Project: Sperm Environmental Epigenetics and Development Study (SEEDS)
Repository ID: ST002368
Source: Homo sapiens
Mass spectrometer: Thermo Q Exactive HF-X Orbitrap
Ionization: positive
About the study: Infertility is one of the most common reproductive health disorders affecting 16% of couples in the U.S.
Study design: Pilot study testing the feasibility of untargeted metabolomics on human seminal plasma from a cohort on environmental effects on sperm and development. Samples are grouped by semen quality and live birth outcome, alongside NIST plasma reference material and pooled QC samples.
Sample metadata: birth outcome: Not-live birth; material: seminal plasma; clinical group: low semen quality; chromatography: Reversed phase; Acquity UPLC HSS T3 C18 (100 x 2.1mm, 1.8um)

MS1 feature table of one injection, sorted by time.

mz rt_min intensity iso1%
173.0289 7.61 1.9e7 -
741.5810 7.61 1.8e7 -
925.9731 7.61 1.1e7 61
926.2238 7.61 1.0e7 -
754.9916 7.61 6.0e6 -
754.7909 7.61 5.3e6 -
755.1921 7.61 4.4e6 -
754.5906 7.61 2.5e6 -
755.3925 7.61 2.3e6 -
304.2117 7.63 2.9e7 -
452.2642 7.63 1.8e7 -
438.2850 7.63 6.4e6 -
800.4001 7.63 6.3e6 -
394.2587 7.63 6.1e6 -
279.1520 7.63 1.9e6 -
600.5524 7.63 1.7e6 -
749.7847 7.66 7.6e6 -
545.2935 7.66 7.5e6 -
749.9854 7.66 7.4e6 -
750.1859 7.66 6.3e6 -
750.3863 7.66 3.3e6 -
197.0785 7.68 3.7e6 -
289.1833 7.68 3.2e6 35
638.8299 7.71 2.8e7 -
454.2798 7.71 2.1e7 -
899.4595 7.71 1.8e7 -
899.6602 7.71 1.6e7 -
899.2589 7.71 1.5e7 -
639.0805 7.71 1.3e7 -
749.7168 7.71 1.0e7 -
899.8608 7.71 1.0e7 -
749.5498 7.71 8.4e6 128
750.0513 7.71 6.9e6 -
899.0585 7.71 6.1e6 -
900.0613 7.71 5.9e6 -
642.7587 7.71 2.1e6 -
410.2534 7.73 2.9e6 -
635.0846 7.76 2.2e7 -
422.2533 7.76 1.9e7 -
264.1466 7.76 6.8e6 35
470.2650 7.76 4.3e6 35
639.5787 7.76 3.7e6 -
776.8949 7.76 3.2e6 73
442.2797 7.76 2.0e6 -
665.5500 7.79 1.9e7 -
665.7507 7.79 1.8e7 -
665.3497 7.79 1.2e7 -
527.3441 7.79 9.0e6 -
411.7464 7.79 8.8e6 -
274.2010 7.79 5.3e6 -
499.3377 7.79 3.8e6 -
468.2420 7.79 2.6e6 -
513.3173 7.79 2.5e6 -
478.0274 7.79 1.7e6 -
288.1754 7.81 4.3e6 -
450.2850 7.81 3.2e6 -
695.8931 7.81 2.8e6 -
116.9859 7.84 3.4e7 -
173.0288 7.84 2.0e7 -
765.3869 7.84 1.8e6 141
448.2695 7.84 1.6e6 -
765.6374 7.86 3.2e6 -
612.7113 7.86 3.0e6 -
612.9118 7.86 2.3e6 -
472.4924 7.86 1.6e6 -
411.2351 7.89 6.1e6 -
908.2645 7.89 5.8e6 -
908.4650 7.89 5.4e6 -
482.2748 7.89 4.7e6 -
908.0640 7.89 3.9e6 28
908.6658 7.89 3.9e6 -
757.3881 7.89 3.4e6 -
756.8874 7.89 3.1e6 121
907.8634 7.89 2.5e6 -
646.3388 7.89 2.0e6 -
699.8921 7.91 2.9e6 -
340.1865 7.91 2.0e6 -
362.1684 7.91 1.7e6 -
595.2732 7.94 6.1e6 -
420.2743 7.94 5.6e6 21
116.9859 7.97 3.2e7 -
405.6687 7.97 8.0e6 -
398.1881 7.97 5.8e6 -
700.1437 7.97 3.1e6 -
413.6549 7.97 3.1e6 -
396.2744 7.97 2.5e6 -
630.3265 7.97 2.3e6 -
699.6410 7.97 2.1e6 -
704.3794 7.97 1.6e6 -
630.5270 7.97 1.6e6 -
793.8980 7.99 3.5e6 -
332.2429 8.02 7.2e6 -
169.0835 8.02 7.0e6 -
231.1541 8.02 3.6e6 26
860.1130 8.02 3.0e6 147
109.1013 8.02 2.1e6 -
139.0730 8.04 1.9e7 -
163.9766 8.04 1.9e7 -
166.9849 8.04 1.2e7 -
617.5185 8.04 6.4e6 -
